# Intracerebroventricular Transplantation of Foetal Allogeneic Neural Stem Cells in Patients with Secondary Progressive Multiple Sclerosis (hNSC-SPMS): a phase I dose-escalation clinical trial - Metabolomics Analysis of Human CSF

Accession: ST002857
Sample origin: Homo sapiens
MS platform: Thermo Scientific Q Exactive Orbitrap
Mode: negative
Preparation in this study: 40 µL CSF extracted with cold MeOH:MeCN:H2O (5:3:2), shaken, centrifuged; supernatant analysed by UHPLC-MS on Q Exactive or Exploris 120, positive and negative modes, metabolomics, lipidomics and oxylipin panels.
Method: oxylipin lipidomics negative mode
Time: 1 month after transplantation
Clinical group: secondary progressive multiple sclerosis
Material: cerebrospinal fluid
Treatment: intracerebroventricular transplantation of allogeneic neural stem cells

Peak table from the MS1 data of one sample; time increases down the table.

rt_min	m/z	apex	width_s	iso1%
1.25	154.9953	2.2e4	28	-
1.26	254.9170	2.2e4	13	-
1.27	397.8888	3.4e4	70	-
1.28	241.1194	6.0e4	15	-
1.28	252.1355	2.0e4	7	-
1.28	328.9041	3.1e4	70	-
1.28	292.9870	2.1e4	15	-
1.29	144.9584	4.2e4	69	-
1.30	396.8913	2.2e4	18	-
1.30	156.9984	1.9e4	6	-
1.30	197.8075	1.9e4	5	-
1.31	136.8932	4.2e4	4	-
1.31	141.0547	2.2e4	26	-
1.32	153.1024	8.6e4	67	-
1.32	231.0808	6.6e4	4	-
1.32	297.9010	2.6e4	19	-
1.32	299.0685	2.4e4	3	-
1.32	152.9776	5.4e4	69	-
1.32	249.9783	2.6e4	15	-
1.32	229.1443	2.0e4	9	-
1.33	197.0927	9.2e4	11	-
1.33	199.0579	3.6e4	6	-
1.33	125.8986	2.2e4	9	-
1.34	150.9819	4.2e4	43	-
1.34	187.9412	2.2e4	11	-
1.34	242.0551	2.1e4	3	-
1.34	190.9279	1.3e5	65	-
1.34	209.0453	3.9e4	5	-
1.34	182.0816	3.6e4	88	-
1.34	170.0815	2.3e4	28	-
1.34	177.1026	2.3e4	40	-
1.34	181.0714	2.1e4	10	-
1.34	205.8394	1.9e4	6	-
1.35	157.0974	3.5e4	51	-
1.35	200.0934	2.1e4	6	-
1.36	585.9817	2.2e4	7	-
1.36	207.1135	3.6e4	72	-
1.36	140.0819	2.9e4	62	-
1.37	180.9233	2.5e4	24	-
1.37	258.9160	2.0e4	13	-
1.37	263.1517	2.0e4	11	-
1.37	143.9506	1.9e4	7	-
1.38	207.9308	1.3e5	59	-
1.38	181.0976	7.7e4	74	-
1.38	108.0442	6.4e4	73	-
1.38	124.0393	5.6e4	67	-
1.38	125.8989	2.2e4	7	-
1.38	207.8364	2.0e4	6	-
1.39	131.0351	7.3e4	2	-
1.39	144.0446	2.3e4	22	-
1.40	102.9475	5.3e4	65	-
1.40	447.0644	2.0e4	11	-
1.40	186.8650	1.9e4	4	-
1.40	264.1356	1.9e4	5	-
1.40	329.9014	4.1e4	72	-
1.40	189.0075	3.4e4	31	-
1.40	310.8546	2.6e4	17	-
1.40	250.1561	2.0e4	11	-
1.41	137.0710	1.8e5	74	-
1.41	209.1291	2.7e4	80	-
1.41	176.9978	2.1e4	13	-
1.41	239.1401	2.1e4	11	-
1.41	267.0725	2.0e4	7	-
1.42	183.1133	5.3e4	71	-
1.42	233.9466	3.7e4	21	-
1.42	184.0973	2.9e4	54	-
1.42	151.0867	5.4e4	69	-
1.42	181.8968	3.4e4	60	-
1.42	365.8883	2.6e4	21	-
1.43	146.9377	1.6e5	64	-
1.43	239.9030	4.8e4	58	-
1.43	206.9723	3.8e4	49	-
1.44	178.9771	1.5e5	68	-
1.44	196.9714	2.2e4	7	-
1.44	155.0817	1.4e5	68	-
1.44	164.9563	5.4e4	82	-
1.44	195.1134	4.0e4	78	-
1.44	128.0706	3.2e4	70	-
1.45	222.1246	4.5e4	66	-
1.45	155.8924	2.4e4	40	-
1.45	221.1292	2.0e4	4	-
1.45	196.8848	2.0e4	7	-
1.45	213.1130	1.9e4	9	-
1.46	136.8935	3.7e4	8	-
1.46	225.1243	3.2e4	64	-
1.46	248.9096	2.0e4	8	-
1.46	156.9984	2.0e4	7	-
1.46	224.1403	1.9e4	8	-
1.47	260.9164	2.3e4	32	-
1.47	347.9197	1.9e4	4	-
1.47	264.1356	1.9e4	4	-
1.48	300.9996	4.6e4	6	-
1.48	154.0501	3.3e4	86	-
1.48	152.9036	2.4e4	30	-
1.48	180.1136	2.4e4	45	-
1.48	327.8621	1.9e4	3	-
1.49	403.9722	3.3e4	5	-
1.49	355.9691	3.2e4	6	-
1.49	211.1085	2.9e4	55	-
1.50	315.9489	5.3e4	5	-
1.50	357.9485	5.3e4	6	-
1.50	129.0658	3.9e4	52	-
1.50	301.9141	3.8e4	6	-
1.50	479.9705	3.2e4	3	-
1.50	291.8848	3.0e4	11	-
1.50	214.0246	2.0e4	2	-
1.51	213.0253	1.9e5	6	-
1.51	411.9590	1.6e5	6	18
1.51	312.9510	1.2e5	6	-
1.51	311.9429	1.1e5	6	-
1.51	329.9535	1.0e5	6	-
1.51	302.9958	4.3e4	6	-
1.51	234.1247	3.8e4	64	-
1.51	255.9529	3.1e4	4	-
1.51	328.9950	2.7e4	4	-
1.51	284.9556	2.6e4	4	-
1.51	239.1036	2.3e4	5	-
1.51	146.0238	2.2e4	5	-
1.51	263.1153	2.0e4	4	-
1.51	274.1315	1.9e4	3	-
1.51	167.0194	9.1e4	6	-
1.51	283.9479	2.9e4	5	-
1.51	255.1352	2.9e4	67	-
1.51	307.9478	2.1e4	8	-
1.52	185.0925	3.0e4	60	-
1.52	190.9492	2.4e4	15	-
1.52	202.9644	1.9e4	12	-
1.52	180.9120	1.9e4	13	-
1.53	169.0975	6.5e4	74	-
1.53	122.0600	2.2e4	60	-
1.53	237.1244	1.9e4	12	-
1.53	140.0707	1.2e5	90	-
1.53	188.9486	3.6e4	73	-
1.53	132.0444	2.5e4	63	-
1.54	154.0864	5.5e4	149	-
1.54	172.0972	2.7e4	31	-
1.54	316.0749	2.4e4	42	-
1.54	156.0769	2.2e4	21	-
1.54	271.2282	2.0e4	10	-
1.55	156.9985	2.2e4	4	-
1.55	250.1562	2.0e4	4	-
1.55	126.0549	1.5e5	72	-
1.55	140.0581	2.9e4	67	-
1.55	139.0866	2.8e4	49	-
1.55	136.0394	2.7e4	86	-
1.55	174.8866	1.9e4	3	-
1.56	111.0551	5.6e4	67	-
1.56	143.0816	3.3e4	57	-
1.56	263.1517	2.0e4	10	-
1.57	223.1086	2.3e4	32	-
1.57	226.0240	2.2e4	5	-
1.57	447.0644	2.0e4	5	-
1.57	327.9226	2.0e4	7	-
1.58	191.0821	3.7e4	62	-
1.58	248.1406	3.2e4	67	-
1.58	175.0870	2.2e4	57	-
1.59	207.1247	2.3e4	27	-
1.59	196.1087	6.1e4	64	-
1.59	168.1135	5.0e4	62	-
1.59	160.0872	2.1e4	15	-
1.59	252.1355	2.1e4	18	-
1.59	181.0717	1.9e4	12	-
1.60	193.0977	4.2e4	68	-
1.60	256.1304	2.3e4	29	-
1.60	196.8847	2.0e4	9	-
1.60	242.0555	1.9e4	12	-
1.60	237.1357	1.9e4	11	-
1.61	131.0703	2.6e5	11	-
1.61	212.0936	2.0e4	2	-
1.61	199.0579	2.5e4	3	-
1.61	229.1443	2.1e4	9	-
1.62	136.8934	3.6e4	4	-
1.62	198.9359	2.6e4	44	-
1.62	114.0742	2.1e4	35	-
1.63	127.0866	2.0e5	66	-
1.63	235.9261	1.2e5	67	-
1.63	365.8883	2.1e4	8	-
1.63	149.0711	1.4e5	72	-
1.63	127.8691	2.9e4	32	-
1.64	136.8930	3.7e4	2	-
1.65	167.0818	9.5e4	69	-
1.65	195.0770	3.4e4	66	-
1.65	152.0708	2.9e4	73	-
1.65	225.8972	2.1e4	13	-
1.65	146.0813	3.7e4	67	-
1.65	307.8561	2.5e4	34	-
1.65	181.0613	2.4e4	24	-
1.65	246.1249	2.2e4	41	-
1.66	127.0138	3.5e4	107	-
1.66	297.9010	2.4e4	20	-
1.67	187.0065	2.0e5	11	-
1.67	222.0883	4.1e4	63	-
1.67	266.1513	2.2e4	24	-
1.67	132.9223	7.4e4	78	-
1.67	179.9356	7.0e4	52	-
1.67	157.0611	4.2e4	67	-
1.67	171.0768	3.8e4	62	-
1.67	196.8942	3.8e4	79	-
1.67	172.0509	2.6e4	26	-
1.67	158.0351	2.4e4	25	-
1.67	155.9019	2.3e4	38	-
1.68	136.8930	3.1e4	4	-
1.68	183.9122	2.9e4	38	-
1.68	257.9137	2.4e4	34	-
1.68	162.0777	2.2e4	4	-
1.68	252.1355	2.1e4	9	-
1.69	153.0661	9.3e4	67	-
1.69	132.0656	2.8e4	47	-
1.69	123.9453	2.4e4	17	-
1.69	197.9019	2.4e4	15	-
1.69	231.9675	2.1e4	20	-
1.69	205.0726	3.4e4	28	-
1.70	151.0392	2.9e4	12	-
1.71	164.0821	1.8e5	69	-
1.71	143.0453	1.0e5	74	-
1.71	208.1088	7.4e4	66	-
1.71	204.1138	5.0e4	65	-
1.71	207.0884	4.2e4	36	-
1.71	177.0663	3.8e4	65	-
1.71	138.0298	3.1e4	30	-
1.71	209.0929	3.0e4	64	-
1.71	251.1151	2.5e4	31	-
1.71	263.1152	2.3e4	19	-
1.71	204.9657	2.0e4	2	-
1.71	241.8921	2.0e4	7	-
1.71	125.0709	2.1e5	65	-
1.71	182.0929	8.2e4	66	-
1.71	192.0773	6.4e4	67	-
1.71	131.0604	4.6e4	68	-
1.71	224.1039	3.5e4	61	-
1.71	135.0665	3.0e4	38	-
1.71	163.0506	3.0e4	29	-
1.71	202.1080	2.7e4	62	-
1.71	137.0458	2.3e4	24	-
1.71	199.1083	2.2e4	20	-
1.72	183.0769	6.6e4	67	-
1.72	179.1012	5.1e4	63	-
1.72	152.0820	4.1e4	66	-
1.72	212.1038	2.9e4	50	-
1.72	116.0341	2.8e4	38	-
1.72	191.0567	2.7e4	25	-
1.72	264.1355	2.2e4	4	-
1.72	265.1310	2.0e4	9	-
1.73	141.0659	9.2e4	71	-
1.73	119.0337	7.8e4	19	-
1.73	209.1041	3.0e4	61	-
1.73	190.0617	2.9e4	29	-
1.73	250.1198	2.6e4	25	-
1.73	205.0979	2.4e4	48	-
1.73	167.0456	2.0e4	4	-
1.74	138.0550	1.3e5	69	-
1.74	168.0771	6.8e4	67	-
1.74	247.1201	5.1e4	66	-
1.74	170.0928	4.4e4	63	-
1.74	236.1041	4.1e4	64	-
1.74	145.9298	3.5e4	59	-
1.74	343.0260	3.3e4	14	-
1.74	238.1197	2.6e4	34	-
1.74	168.0658	2.5e4	70	-
1.74	195.0883	2.4e4	26	-
1.74	232.9977	5.1e4	138	-
1.74	122.0236	2.4e4	60	-
1.74	551.1483	2.0e4	6	-
1.75	194.0930	1.1e5	65	-
1.75	198.0880	3.7e4	64	-
1.76	161.0712	3.9e4	65	-
1.76	196.0723	2.1e4	7	-
1.76	151.0504	1.2e5	69	-
1.77	220.1090	6.7e4	65	-
1.77	186.0667	2.2e4	23	-
1.77	181.0719	2.1e4	12	-
1.77	200.0825	1.9e4	7	-
1.78	147.0554	7.0e4	68	-
1.78	179.0819	6.6e4	67	-
1.78	218.0933	3.7e4	63	-
1.78	210.0881	3.5e4	63	-
1.78	310.8545	3.2e4	27	-
1.78	258.1360	2.4e4	17	-
1.78	309.8567	2.3e4	17	-
1.78	150.0664	2.9e5	69	-
1.78	233.1043	5.1e4	34	-
1.78	164.9304	3.4e4	57	-
1.78	274.1314	2.7e4	23	-
1.78	176.0459	2.7e4	23	-
1.78	237.0992	2.6e4	25	-
1.78	169.0503	2.4e4	43	-
1.78	114.0741	2.1e4	23	-
1.78	204.9657	2.0e4	2	-
1.78	327.9743	1.9e4	5	-
1.79	149.9359	1.3e5	116	-
1.79	105.0445	7.3e4	72	-
1.79	253.9552	6.0e4	59	-
1.79	235.1200	5.3e4	65	-
1.79	136.8933	3.5e4	6	-
1.79	117.0447	2.5e4	50	-
1.79	212.0937	2.2e4	18	-
1.79	271.2281	2.1e4	10	-
1.80	123.0552	2.2e5	73	-
1.80	193.9262	1.1e5	87	-
1.80	165.0661	9.1e4	67	-
1.80	217.0726	2.4e4	18	-
1.80	213.0885	2.0e4	6	-
1.80	246.0998	1.9e4	12	-
1.80	124.0505	1.8e5	67	-
1.80	118.0498	5.1e4	70	-
1.80	165.0773	4.2e4	31	-
1.80	214.0733	2.6e4	24	-
1.81	135.0553	8.7e4	68	-
1.81	218.1044	2.8e4	36	-
1.81	108.0554	2.5e4	33	-
1.81	248.1154	2.2e4	13	-
1.82	176.0823	1.1e5	68	-
1.82	235.9444	1.0e5	59	-
1.82	206.0931	8.9e4	65	-
1.82	163.0869	7.1e4	66	-
1.82	192.1137	4.0e4	66	-
1.82	281.9502	2.3e4	36	-
1.82	202.0730	3.9e4	25	-
1.83	230.1045	3.8e4	27	-
1.83	204.0887	3.1e4	28	-
1.84	134.0713	4.4e4	66	-
1.84	127.0389	3.6e4	84	-
1.84	158.0715	3.3e4	68	-
1.84	260.1155	2.9e4	24	-
1.84	228.0889	2.8e4	25	-
1.84	275.1516	2.6e4	55	-
1.84	206.0820	2.6e4	3	-
1.84	115.0289	2.1e4	12	-
1.84	190.0980	9.0e4	68	-
1.84	194.9732	4.8e4	60	-
1.84	193.1090	3.8e4	65	-
1.84	147.9566	3.7e4	91	-
1.84	231.0882	3.0e4	32	-
1.84	199.0619	2.4e4	25	-
1.84	174.0772	2.3e4	35	-
1.84	243.1602	2.0e4	3	-
1.84	103.0136	1.9e4	28	-
1.85	146.9603	1.7e5	75	-
1.85	159.0668	1.3e5	30	-
1.85	144.0557	8.0e4	66	-
1.85	202.0982	5.3e4	67	-
1.85	156.0558	4.5e4	32	-
1.85	172.0621	4.2e4	27	-
1.85	129.0448	2.8e4	60	-
1.85	242.1046	2.7e4	31	-
1.85	122.0712	2.6e4	63	-
1.85	160.0872	2.6e4	5	-
1.85	210.0781	2.2e4	12	-
1.86	131.0354	1.6e5	29	-
1.86	107.0351	1.2e5	28	-
1.86	147.0667	1.1e5	33	-
1.86	133.0510	1.0e5	30	-
1.86	229.1092	7.2e4	72	-
1.86	221.1042	5.9e4	65	-
1.86	249.1357	3.4e4	63	-
1.86	165.0548	2.9e4	10	-
1.86	196.9714	2.3e4	26	-
1.86	287.1515	2.0e4	4	-
1.86	146.0714	8.5e4	67	-
1.86	245.1041	3.6e4	68	-
1.86	213.0773	3.3e4	73	-
1.86	190.0729	3.0e4	26	-
1.86	200.0935	2.8e4	24	-
1.86	226.0067	2.7e4	2	-
1.86	285.0655	2.0e4	8	-
1.87	132.0556	2.3e5	66	9
1.87	225.0074	1.7e5	4	-
1.87	121.0508	1.4e5	34	-
1.87	191.0933	1.1e5	65	-
1.87	186.0779	6.2e4	22	-
1.87	119.0603	5.1e4	58	-
1.87	176.0922	4.1e4	63	-
1.87	179.0930	3.7e4	64	-
1.87	198.0780	3.5e4	23	-
1.87	259.1200	3.3e4	67	-
1.87	184.0621	2.1e4	11	-
1.87	262.1311	2.0e4	3	-
1.88	130.0400	3.0e5	73	8
1.88	171.0669	1.3e5	28	-
1.88	203.0934	1.1e5	66	-
1.88	217.1092	1.1e5	65	-
1.88	107.0431	8.4e4	27	-
1.88	192.9283	8.0e4	129	-
1.88	215.0929	7.3e4	87	-
1.88	185.0816	6.1e4	63	-
1.88	161.0825	4.2e4	28	-
1.88	244.1204	3.8e4	32	-
1.88	232.1202	3.4e4	33	-
1.88	183.0664	2.8e4	55	-
1.88	256.1206	2.7e4	30	-
1.88	118.9315	2.7e4	104	-
1.88	162.0777	2.3e4	9	-
1.88	270.1362	1.9e4	6	-
1.88	257.0967	1.2e5	4	20
1.88	216.8535	4.6e4	93	-
1.88	165.0186	4.5e4	40	-
1.88	236.0930	2.3e4	4	-
1.89	369.1558	4.1e4	5	-
1.90	205.1091	1.0e5	63	-
1.90	118.9257	8.8e4	72	-
